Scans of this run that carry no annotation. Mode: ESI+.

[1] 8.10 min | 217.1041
80.948[0.12]
151.942[0.04]
217.102[1.00]

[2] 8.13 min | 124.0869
107.071[0.04]
124.087[1.00]

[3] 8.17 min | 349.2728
257.057[0.19]
326.896[0.16]
331.215[0.13]
331.313[0.26]
349.272[1.00]

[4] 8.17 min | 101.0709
101.072[1.00]
101.098[0.14]

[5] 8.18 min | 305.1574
238.912[0.06]
282.906[0.05]
285.283[0.01]
303.139[0.04]
305.158[1.00]

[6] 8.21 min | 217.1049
78.419[0.02]
217.103[1.00]

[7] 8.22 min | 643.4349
162.902[0.11]
175.112[0.11]
325.181[0.10]
367.312[0.11]
376.284[0.14]
387.204[0.11]
467.107[0.08]
623.522[0.10]
627.453[0.12]
640.497[0.21]
641.451[0.51]
641.496[0.45]
641.553[0.10]
643.442[1.00]

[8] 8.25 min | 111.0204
97.010[0.75]
100.010[0.77]
106.018[1.00]

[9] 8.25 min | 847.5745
89.061[0.08]
99.082[0.08]
245.940[0.08]
299.926[0.08]
415.332[0.06]
441.339[0.08]
463.265[0.08]
501.217[0.07]
532.742[0.06]
537.774[0.06]
808.007[0.18]
844.620[0.06]
845.576[0.08]
847.581[1.00]

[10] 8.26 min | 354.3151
115.967[0.19]
135.083[0.17]
180.911[0.17]
262.903[0.22]
267.127[0.26]
277.294[0.28]
279.832[0.24]
285.812[0.26]
308.872[0.17]
331.305[0.57]
333.310[0.16]
349.308[0.26]
351.872[0.26]
354.320[1.00]

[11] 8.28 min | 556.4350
132.063[0.21]
159.119[0.18]
184.891[0.20]
201.123[0.18]
232.135[0.19]
309.237[0.26]
322.866[0.14]
323.087[0.15]
335.280[0.29]
365.289[0.14]
471.762[0.15]
554.368[0.19]
554.870[0.19]
556.436[1.00]

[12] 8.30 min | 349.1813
275.884[0.10]
284.871[0.15]
293.869[0.11]
299.010[0.11]
310.867[0.08]
318.331[0.05]
331.311[0.15]
349.183[1.00]

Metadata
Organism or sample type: Homo sapiens
Instrument: maXis
Sample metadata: clinical group: healthy; method: C18 reverse phase, ESI positive, maXis; extract: ethanol-water 1:1; material: facial skin swab
Data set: Shiseido skin samples
Tags: skin, beauty products
